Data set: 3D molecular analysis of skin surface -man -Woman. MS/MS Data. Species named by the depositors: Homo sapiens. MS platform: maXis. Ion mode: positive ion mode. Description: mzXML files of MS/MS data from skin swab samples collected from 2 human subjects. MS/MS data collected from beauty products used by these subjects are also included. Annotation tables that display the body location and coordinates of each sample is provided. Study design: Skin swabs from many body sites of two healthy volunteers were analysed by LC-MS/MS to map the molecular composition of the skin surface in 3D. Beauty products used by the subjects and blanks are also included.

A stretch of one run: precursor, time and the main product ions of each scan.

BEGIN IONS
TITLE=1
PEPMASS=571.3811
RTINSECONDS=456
571.386 100
419.251 37
403.275 35
401.251 32
263.114 31
437.191 31
458.272 30
182.030 27
569.357 27
524.663 27
333.146 24
264.117 24
336.927 24
533.122 24
480.256 19
388.850 15
502.419 15
459.867 12
460.119 11
458.046 8
END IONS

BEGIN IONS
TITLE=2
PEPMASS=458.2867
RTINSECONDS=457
458.286 100
329.235 17
147.003 13
351.297 11
455.244 11
456.174 11
109.103 11
174.997 11
263.164 10
283.268 10
295.186 10
398.267 10
146.018 10
400.267 9
339.101 9
398.303 9
392.323 7
370.262 7
297.712 6
330.246 4
255.093 4
455.745 3
333.906 2
263.283 2
END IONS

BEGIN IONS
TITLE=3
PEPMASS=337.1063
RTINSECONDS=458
337.105 100
276.883 21
295.132 19
335.186 18
335.147 15
274.217 13
334.153 12
210.137 8
END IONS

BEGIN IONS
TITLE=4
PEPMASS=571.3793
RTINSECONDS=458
571.384 100
458.260 43
249.074 29
568.930 27
226.913 22
569.357 20
532.236 16
569.742 16
564.471 12
568.356 11
569.842 10
237.268 9
560.775 7
END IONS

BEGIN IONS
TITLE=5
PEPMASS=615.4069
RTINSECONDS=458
615.403 100
333.146 60
288.688 21
403.092 20
549.278 19
307.088 18
575.773 17
168.037 17
184.877 17
612.282 17
206.783 17
308.090 17
335.162 16
337.107 15
304.255 15
612.888 15
274.893 14
312.803 14
482.264 14
595.287 14
480.267 14
311.776 13
572.139 13
305.259 13
354.288 13
527.389 13
363.833 12
214.088 11
308.222 11
359.163 11
612.203 11
613.402 11
303.232 11
462.269 11
334.145 11
449.183 11
END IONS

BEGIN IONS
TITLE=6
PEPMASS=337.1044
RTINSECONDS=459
337.104 100
267.225 24
335.143 22
159.088 21
244.188 20
322.393 19
335.227 17
END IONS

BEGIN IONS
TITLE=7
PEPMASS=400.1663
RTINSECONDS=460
384.188 100
400.162 66
277.960 46
278.060 46
269.063 44
288.078 44
134.044 41
287.055 39
385.190 37
278.165 35
215.073 35
232.078 35
206.099 34
271.048 34
374.027 33
239.034 31
188.975 30
383.370 30
284.052 29
287.079 28
287.032 25
235.043 20
365.310 20
397.234 18
390.448 17
398.123 16
397.147 12
345.363 9
358.762 9
262.057 9
149.154 6
END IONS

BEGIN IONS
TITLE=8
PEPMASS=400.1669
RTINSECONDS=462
384.189 100
278.066 69
400.166 62
287.062 45
288.080 27
269.059 27
334.145 27
290.071 26
279.062 25
204.078 24
116.105 24
235.049 22
344.131 22
244.043 22
214.976 21
250.051 21
325.129 21
227.129 20
318.076 20
262.058 20
271.055 19
380.371 18
385.196 17
334.309 16
388.692 16
388.731 16
250.088 15
232.053 13
333.141 13
384.711 13
128.954 12
287.302 11
380.045 10
380.654 9
154.166 9
275.173 7
END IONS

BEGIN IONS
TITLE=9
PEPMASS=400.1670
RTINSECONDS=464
384.194 100
400.170 80
278.073 32
292.889 31
317.041 27
398.306 27
175.147 24
287.069 23
268.006 22
336.252 21
385.184 20
397.298 20
233.083 20
206.097 18
269.070 16
262.063 14
160.941 10
232.069 8
385.106 7
253.037 7
END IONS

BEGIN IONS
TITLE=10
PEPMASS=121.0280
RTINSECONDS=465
121.028 100
98.566 11
94.035 11
103.953 7
80.737 7
79.262 1
END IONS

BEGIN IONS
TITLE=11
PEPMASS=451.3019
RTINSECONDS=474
381.154 100
398.961 95
318.983 84
413.936 82
248.937 80
258.909 75
449.069 75
409.889 73
433.109 62
239.046 59
430.916 55
384.043 52
322.397 46
403.984 34
405.910 30
404.945 20
END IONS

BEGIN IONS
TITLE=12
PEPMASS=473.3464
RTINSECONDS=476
283.264 100
284.266 21
285.275 17
471.329 16
235.122 6
209.869 5
283.319 5
121.947 5
127.070 5
198.073 4
217.113 4
362.313 4
406.271 4
236.120 4
100.046 3
106.117 3
329.199 3
471.080 3
270.967 3
END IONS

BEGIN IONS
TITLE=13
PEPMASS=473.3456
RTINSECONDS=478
283.265 100
284.267 34
471.336 27
221.279 22
219.111 15
136.858 14
285.346 14
155.067 13
133.980 13
218.111 13
283.982 13
473.347 12
153.005 12
217.092 11
239.243 11
137.008 10
172.157 10
413.316 10
358.304 9
408.299 9
259.720 7
280.928 7
173.809 7
282.184 7
311.291 6
285.016 6
283.329 5
235.997 3
END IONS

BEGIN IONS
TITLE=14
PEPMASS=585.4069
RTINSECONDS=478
583.376 100
283.255 16
549.552 16
337.849 15
365.665 14
460.768 13
544.288 13
570.507 12
158.958 12
583.665 12
281.045 11
489.415 11
582.713 11
396.339 11
515.951 11
574.312 11
575.939 11
235.887 11
246.883 11
512.174 11
533.265 11
538.781 11
581.057 11
409.390 10
457.199 9
540.334 9
577.608 9
581.911 8
387.854 8
529.745 7
581.599 7
427.721 7
END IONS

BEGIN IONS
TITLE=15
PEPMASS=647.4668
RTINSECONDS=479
311.295 100
261.136 28
647.466 25
112.051 18
312.295 18
613.767 18
645.409 18
187.097 17
238.903 14
204.007 14
465.375 13
243.118 13
431.928 13
557.332 13
155.070 12
173.077 12
184.884 12
267.120 12
245.027 12
429.087 12
545.404 12
583.367 12
630.277 12
645.220 11
439.305 11
217.108 10
634.471 10
645.359 10
417.360 10
553.387 10
483.368 9
645.862 8
411.335 8
247.758 7
601.096 6
602.410 6
END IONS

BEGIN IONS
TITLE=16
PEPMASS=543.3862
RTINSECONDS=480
543.382 100
540.360 16
541.362 13
214.121 7
541.475 7
424.305 6
462.262 6
148.056 6
372.212 6
526.353 5
488.097 5
161.130 5
193.084 4
369.131 4
528.831 4
130.052 4
488.303 4
528.351 4
210.234 4
513.672 4
363.755 3
518.157 2
523.271 2
363.269 2
533.312 2
540.100 2
418.853 2
396.321 2
262.133 1
END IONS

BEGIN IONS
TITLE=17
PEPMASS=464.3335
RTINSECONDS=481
464.333 100
310.335 12
457.114 12
337.101 10
330.016 9
431.121 8
278.972 8
407.276 8
429.160 7
328.114 6
383.302 5
407.328 2
END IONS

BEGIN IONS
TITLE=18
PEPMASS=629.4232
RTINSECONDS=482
629.422 100
627.402 7
193.079 2
525.578 2
346.159 2
622.541 2
301.213 2
473.292 2
242.002 1
226.954 1
565.382 1
489.052 1
450.650 1
464.328 1
579.540 1
615.243 1
627.612 1
227.918 1
295.260 1
496.360 1
312.291 1
592.287 1
425.298 1
541.337 1
584.168 1
161.957 1
271.802 1
371.173 1
560.433 1
621.807 1
430.659 1
501.508 1
END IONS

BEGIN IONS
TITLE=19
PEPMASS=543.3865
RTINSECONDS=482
543.386 100
540.359 15
396.312 10
541.359 9
363.232 7
456.053 6
379.889 6
467.740 6
223.014 5
541.720 5
350.826 5
401.286 5
277.107 5
531.665 5
388.260 4
179.042 4
278.112 4
309.273 4
397.308 3
270.976 3
541.869 3
402.978 3
462.674 3
538.137 3
536.974 2
541.094 2
541.767 2
END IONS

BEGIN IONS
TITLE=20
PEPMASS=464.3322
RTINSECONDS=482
464.334 100
461.275 11
135.048 10
340.105 9
296.942 8
417.405 8
462.319 8
273.100 7
372.412 7
450.055 7
417.206 7
372.155 6
459.136 3
END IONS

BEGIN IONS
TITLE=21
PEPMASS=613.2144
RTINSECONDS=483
613.209 100
187.885 22
333.142 21
283.261 20
411.298 20
592.293 19
377.137 18
362.205 17
406.952 14
570.939 14
END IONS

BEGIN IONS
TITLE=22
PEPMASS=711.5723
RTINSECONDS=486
367.279 100
368.285 22
158.959 13
365.129 12
686.963 9
145.929 9
508.284 8
203.928 8
322.872 8
651.430 8
346.144 8
708.842 8
205.083 7
323.029 7
643.872 7
366.149 7
384.196 7
654.512 7
367.131 6
320.862 6
289.116 6
369.017 6
505.188 6
663.376 6
696.470 6
270.783 5
658.479 5
312.869 5
709.409 5
547.276 5
257.786 4
655.113 4
369.287 4
486.416 4
267.111 3
367.745 3
END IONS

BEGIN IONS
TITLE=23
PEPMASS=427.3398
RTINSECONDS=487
226.948 100
427.335 56
407.197 35
384.209 32
385.250 29
267.276 28
284.260 26
186.075 25
283.274 25
288.923 24
425.294 23
425.212 21
387.100 20
372.216 19
417.417 14
424.425 12
425.701 6
END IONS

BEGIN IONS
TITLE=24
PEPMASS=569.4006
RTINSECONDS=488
569.396 100
430.911 55
158.960 49
560.584 43
566.770 33
366.102 33
566.385 32
435.294 29
367.260 27
107.916 26
362.923 26
181.086 25
281.078 24
535.403 23
430.825 21
498.907 21
364.926 20
480.917 19
500.813 19
566.343 19
216.921 18
566.883 18
260.982 18
429.809 17
500.902 14
566.950 11
567.329 6
END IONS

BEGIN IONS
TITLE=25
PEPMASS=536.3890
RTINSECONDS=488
536.390 100
533.895 14
214.139 8
311.304 6
504.325 6
264.929 6
401.458 6
533.341 6
226.946 6
533.428 6
503.302 5
503.806 5
390.338 5
367.283 5
428.766 5
371.108 4
331.846 4
386.689 4
433.796 4
268.231 4
336.923 4
409.276 4
423.101 4
471.346 4
519.391 4
527.575 4
448.911 3
246.857 2
529.414 2
END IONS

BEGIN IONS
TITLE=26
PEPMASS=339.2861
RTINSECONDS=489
339.286 100
337.108 95
285.157 47
337.255 31
213.113 29
337.223 26
299.169 24
333.712 20
337.351 16
309.670 14
337.160 5
205.842 4
END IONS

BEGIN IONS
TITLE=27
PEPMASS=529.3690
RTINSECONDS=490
529.366 100
526.350 20
160.071 19
311.304 18
526.826 16
184.882 14
247.943 14
526.314 12
481.267 12
526.360 11
255.083 9
480.281 9
524.904 9
527.388 6
526.625 3
END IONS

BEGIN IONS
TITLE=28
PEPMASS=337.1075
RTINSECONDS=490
337.107 100
188.909 23
335.183 21
335.256 20
267.026 18
290.869 15
76.980 14
335.143 6
END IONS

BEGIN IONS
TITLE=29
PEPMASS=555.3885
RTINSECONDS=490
555.389 100
232.117 19
379.952 16
135.016 14
439.181 13
508.298 13
353.063 12
516.574 12
404.903 11
553.412 11
442.336 11
531.670 11
231.066 10
336.762 10
553.084 9
468.283 7
216.927 5
154.013 3
END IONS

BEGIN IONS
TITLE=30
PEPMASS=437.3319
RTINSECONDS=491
399.264 100
434.912 96
261.226 78
434.879 76
435.351 74
243.855 72
433.685 48
432.355 46
136.144 42
348.682 42
435.514 42
435.265 40
344.299 28
END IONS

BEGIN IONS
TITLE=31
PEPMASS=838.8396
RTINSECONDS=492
226.951 100
294.938 43
817.642 41
761.434 32
321.169 32
791.929 32
825.652 31
794.362 30
303.367 28
834.880 28
818.695 27
498.909 26
754.114 26
691.819 25
174.912 24
262.941 24
622.111 24
644.924 24
804.774 24
158.963 23
363.908 22
611.316 22
702.850 22
298.908 22
634.864 22
819.698 22
836.618 22
352.895 21
830.423 21
430.922 20
835.344 20
836.077 20
508.940 20
531.097 19
362.937 19
END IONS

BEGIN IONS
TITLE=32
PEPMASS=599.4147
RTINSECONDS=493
599.418 100
430.925 14
262.176 14
184.887 13
591.987 12
590.593 11
401.809 11
369.759 10
597.404 10
571.875 10
350.908 9
560.405 9
562.386 8
529.359 7
323.924 6
465.216 5
393.296 5
END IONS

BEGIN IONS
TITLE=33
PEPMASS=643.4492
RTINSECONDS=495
226.958 100
285.160 54
622.284 51
132.983 48
298.928 41
333.134 37
639.939 37
406.181 33
612.792 33
373.239 29
608.798 11
END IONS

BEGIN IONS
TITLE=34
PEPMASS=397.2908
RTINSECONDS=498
397.291 100
379.324 25
395.238 21
215.090 16
333.153 12
158.968 10
295.856 10
END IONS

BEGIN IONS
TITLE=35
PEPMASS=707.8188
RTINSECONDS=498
705.505 100
707.825 92
381.284 57
365.140 56
706.301 50
692.291 43
705.976 37
200.949 34
325.158 33
321.233 32
495.324 31
227.949 29
705.455 29
226.958 27
566.909 26
642.515 26
703.342 26
257.167 25
371.039 25
705.339 25
362.941 24
400.148 24
490.578 23
536.357 22
558.373 22
472.112 21
495.355 21
704.842 20
END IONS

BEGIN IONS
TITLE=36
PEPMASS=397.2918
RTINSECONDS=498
397.289 100
276.270 32
350.882 31
357.298 30
360.896 26
395.249 26
283.017 23
END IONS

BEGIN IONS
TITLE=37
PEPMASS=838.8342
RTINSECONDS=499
226.950 100
362.924 51
413.180 49
702.909 48
813.527 42
794.368 37
158.963 35
395.175 34
199.102 33
820.550 33
838.838 33
353.927 32
430.918 31
431.917 30
769.766 30
269.948 29
744.807 29
430.185 29
738.834 29
835.231 29
432.910 28
415.006 27
818.935 27
617.859 27
397.191 26
678.218 26
796.810 25
836.849 25
227.958 23
481.844 23
794.794 23
805.333 23
827.609 23
836.376 23
414.200 23
754.453 23
END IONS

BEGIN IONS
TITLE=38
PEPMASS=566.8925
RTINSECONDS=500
430.919 100
565.362 55
158.967 53
304.220 24
123.118 22
226.953 22
466.821 22
386.229 22
500.908 21
498.916 20
95.084 20
432.290 17
566.885 17
324.932 17
224.074 16
436.330 16
552.150 16
207.029 15
328.895 15
431.909 15
294.940 14
361.248 14
564.358 14
420.033 13
337.099 13
553.263 13
387.967 12
401.351 12
510.028 12
498.883 12
492.308 10
564.400 9
362.931 9
253.104 8
432.008 7
432.509 6
END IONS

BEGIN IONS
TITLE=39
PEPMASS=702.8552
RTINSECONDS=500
226.956 100
700.455 42
702.852 34
699.470 31
566.884 30
700.569 28
700.327 27
701.297 23
699.976 22
664.768 21
437.753 20
701.064 20
344.747 19
362.931 19
671.285 19
490.296 18
550.874 18
604.823 18
317.265 17
688.160 17
397.279 16
632.300 16
228.960 16
341.057 16
551.028 16
634.859 16
564.864 15
430.901 15
685.651 15
229.737 15
700.520 15
567.890 14
END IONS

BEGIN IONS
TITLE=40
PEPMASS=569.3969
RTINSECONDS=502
567.389 100
362.926 30
226.957 24
566.634 15
430.905 14
462.812 12
294.957 12
314.159 12
209.093 11
563.695 11
456.846 10
561.170 10
551.448 10
559.592 10
566.370 10
368.831 9
377.334 9
477.720 8
505.131 8
542.650 8
550.855 8
365.128 7
567.527 7
294.929 6
299.679 4
432.853 4
END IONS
